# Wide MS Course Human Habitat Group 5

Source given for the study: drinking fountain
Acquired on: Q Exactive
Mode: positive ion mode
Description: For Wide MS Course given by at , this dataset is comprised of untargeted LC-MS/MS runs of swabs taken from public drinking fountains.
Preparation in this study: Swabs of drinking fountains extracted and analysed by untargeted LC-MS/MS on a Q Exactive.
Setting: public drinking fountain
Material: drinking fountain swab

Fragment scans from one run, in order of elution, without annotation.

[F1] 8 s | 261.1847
data = {79.0562: 12, 87.0452: 21, 116.0531: 10, 135.0816: 11, 145.1028: 16, 149.0253: 100, 205.1085: 10, 205.1256: 55, 219.1764: 11}

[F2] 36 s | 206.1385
data = {76.0763: 100, 87.0445: 12, 91.0547: 13, 95.0495: 13, 102.0553: 36, 120.0809: 29, 125.0597: 20, 146.0601: 12, 147.0441: 9, 161.0593: 8, 170.1172: 19, 171.0649: 29, 188.1279: 48, 206.1414: 89}

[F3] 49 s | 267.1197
data = {81.0712: 57, 87.0454: 63, 89.0602: 75, 95.0868: 58, 99.0456: 60, 102.0563: 54, 103.0403: 64, 123.0820: 46, 136.0633: 100, 167.0724: 57, 209.0816: 89, 243.9696: 57, 244.8891: 44, 251.0933: 54}

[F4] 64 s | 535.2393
data = {188.0739: 4, 198.0901: 9, 261.1302: 22, 297.0610: 5, 297.0916: 100, 298.0946: 14}

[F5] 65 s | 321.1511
data = {87.0453: 3, 89.0610: 3, 163.0273: 4, 189.0461: 4, 207.0536: 11, 220.1344: 4, 233.0693: 11, 251.0801: 10, 277.0955: 56, 280.1752: 5, 303.1085: 5, 303.1410: 100, 304.1446: 17, 321.1522: 67}

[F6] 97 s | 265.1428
data = {119.0857: 55, 130.0499: 57, 135.0804: 91, 147.0805: 55, 159.0804: 51, 159.1167: 49, 161.0959: 58, 165.0910: 53, 175.0753: 100, 175.1141: 58, 187.1116: 66, 201.1273: 47, 203.1064: 71, 247.1325: 85}

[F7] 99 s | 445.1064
data = {163.0279: 3, 189.0434: 2, 193.0858: 3, 207.0536: 8, 233.0692: 14, 247.1328: 5, 251.0799: 9, 259.0856: 3, 265.1431: 9, 277.0952: 14, 321.1220: 15, 365.1480: 56, 366.1515: 11, 445.1050: 100}

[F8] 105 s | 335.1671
data = {303.1410: 100, 304.1442: 17, 335.1671: 48}

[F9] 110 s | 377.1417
data = {123.0455: 2, 261.1314: 2, 263.1097: 2, 275.1100: 2, 277.0936: 2, 281.1219: 3, 309.1118: 5, 313.1111: 3, 319.1358: 25, 320.1391: 4, 327.1284: 2, 341.1381: 4, 361.1517: 2, 377.1411: 100}

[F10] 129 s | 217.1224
data = {79.0548: 35, 81.0705: 22, 83.0860: 28, 97.1015: 77, 107.0858: 42, 119.0856: 25, 123.0805: 27, 125.0961: 49, 131.0856: 20, 171.1166: 34, 175.0753: 22, 189.0908: 28, 199.1116: 100, 217.1250: 54}

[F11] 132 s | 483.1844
data = {87.0446: 60, 137.0597: 100, 138.0649: 42, 303.0868: 59, 335.0959: 41, 351.1411: 51}

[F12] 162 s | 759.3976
data = {89.0601: 1, 167.0725: 1, 173.0596: 1, 181.0519: 2, 205.0857: 3, 217.0860: 1, 265.1071: 1, 657.3636: 1, 701.3918: 11, 702.3948: 5, 703.3968: 1, 715.3685: 1, 759.3973: 100}

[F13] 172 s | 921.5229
data = {921.5225: 100}

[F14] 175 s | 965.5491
data = {964.5565: 1, 965.5489: 100}

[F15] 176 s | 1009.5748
data = {1009.5748: 100}

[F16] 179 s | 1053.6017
data = {1053.6011: 100}

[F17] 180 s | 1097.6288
data = {1097.6276: 100}

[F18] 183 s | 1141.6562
data = {1141.6539: 100}

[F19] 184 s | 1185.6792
data = {81.0349: 1, 1185.6797: 100}

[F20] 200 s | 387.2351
data = {167.0702: 1, 387.2346: 100}

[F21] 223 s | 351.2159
data = {93.0703: 21, 95.0859: 21, 99.0444: 42, 101.0600: 26, 107.0858: 27, 109.0650: 21, 123.0806: 23, 125.0961: 42, 149.0980: 22, 159.1166: 42, 183.1015: 22, 209.1201: 29, 333.2057: 34, 351.2202: 100}

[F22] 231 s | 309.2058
data = {93.0703: 61, 95.0859: 74, 99.0444: 88, 99.0808: 60, 107.0858: 76, 109.0663: 52, 123.0805: 72, 125.0977: 85, 149.0960: 54, 151.1116: 69, 159.1167: 100, 273.1840: 52, 291.1942: 88, 309.2094: 92}

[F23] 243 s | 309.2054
data = {81.0704: 61, 93.0703: 56, 95.0495: 55, 95.0859: 66, 99.0444: 63, 99.0808: 61, 107.0858: 82, 109.1026: 54, 123.0805: 65, 125.0961: 73, 163.1116: 57, 291.1998: 88, 293.2098: 100, 309.2095: 60}

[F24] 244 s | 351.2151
data = {81.0704: 8, 89.0602: 11, 93.0704: 8, 95.0860: 14, 99.0444: 11, 101.0600: 11, 107.0859: 13, 109.0651: 7, 119.0858: 8, 123.0805: 9, 125.0978: 7, 149.0958: 7, 159.1166: 10, 351.2140: 100}

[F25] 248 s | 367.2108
data = {81.0704: 43, 93.0703: 44, 95.0495: 38, 95.0859: 58, 99.0444: 68, 107.0870: 40, 109.0663: 43, 109.1014: 34, 119.0857: 31, 123.0820: 32, 125.0962: 41, 133.1028: 31, 155.1428: 46, 367.2080: 100}

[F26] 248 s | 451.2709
data = {81.0705: 17, 89.0602: 26, 93.0703: 18, 95.0860: 17, 99.0445: 19, 107.0859: 21, 119.0857: 15, 123.0805: 18, 125.0962: 27, 159.1166: 20, 165.0910: 16, 227.1270: 21, 351.2139: 16, 451.2711: 100}

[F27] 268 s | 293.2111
data = {81.0704: 70, 93.0702: 85, 95.0859: 89, 99.0444: 63, 99.0808: 59, 107.0858: 100, 119.0856: 62, 121.1012: 75, 123.0805: 80, 125.0961: 86, 133.1012: 66, 151.1115: 79, 275.2047: 61, 277.2205: 63}

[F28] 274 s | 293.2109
data = {81.0704: 68, 93.0703: 58, 95.0495: 58, 95.0859: 62, 107.0858: 100, 121.1013: 66, 123.0805: 49, 125.0962: 72, 133.1011: 53, 147.1166: 49, 149.0960: 59, 151.1117: 66, 177.1636: 57, 275.1999: 97}

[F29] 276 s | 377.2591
data = {274.1928: 100, 275.1961: 20, 276.1898: 28}

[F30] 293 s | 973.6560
data = {268.2630: 100, 269.2662: 19, 371.3262: 11}

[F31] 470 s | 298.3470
data = {89.0611: 5, 197.8912: 6, 208.8869: 6, 215.9018: 6, 233.9033: 10, 234.9259: 12, 248.8831: 5, 252.8956: 4, 252.9328: 13, 253.8849: 19, 268.2667: 5, 276.9024: 5, 294.8881: 5, 298.3463: 100}

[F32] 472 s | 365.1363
data = {90.9771: 34, 206.9299: 5, 220.9381: 10, 224.9390: 13, 250.8254: 4, 288.8273: 5, 289.8355: 11, 294.8182: 11, 300.8293: 11, 304.8234: 9, 308.8107: 6, 316.8237: 12, 338.8021: 34, 365.1349: 100}

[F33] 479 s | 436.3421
data = {81.0234: 5, 87.9251: 6, 90.9777: 9, 149.0232: 100, 167.0355: 20, 263.0426: 5, 323.6568: 6, 414.7842: 11}

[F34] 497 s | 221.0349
data = {90.9771: 20, 119.0493: 14, 135.0455: 5, 154.0307: 9, 163.0408: 6, 174.9868: 5, 178.1223: 12, 198.0183: 100, 199.0244: 7, 200.0164: 34, 221.0378: 7}

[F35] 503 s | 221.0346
data = {90.9770: 20, 119.0492: 13, 154.0284: 10, 178.1227: 12, 198.0184: 100, 199.0239: 6, 200.0163: 27, 221.0373: 8}

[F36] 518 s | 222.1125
data = {113.9654: 29, 119.0496: 29, 141.9588: 26, 155.9770: 80, 156.9849: 37, 159.9716: 37, 165.0572: 25, 174.9957: 17, 177.9589: 58, 178.1254: 27, 198.0215: 16, 200.0199: 100, 200.9755: 85, 222.1162: 76}

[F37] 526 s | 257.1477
data = {140.0681: 100, 141.0732: 9, 194.9452: 6, 234.9553: 11, 253.8831: 7, 257.1507: 8}

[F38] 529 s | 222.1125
data = {113.9638: 41, 119.0506: 21, 141.9585: 38, 155.9745: 100, 156.9824: 34, 159.9691: 38, 163.0410: 20, 165.0566: 19, 174.9952: 19, 177.9563: 55, 178.1250: 23, 200.0198: 88, 200.9721: 79, 222.1160: 79}

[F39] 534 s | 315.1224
data = {105.0349: 19, 149.0596: 100, 150.0628: 13}
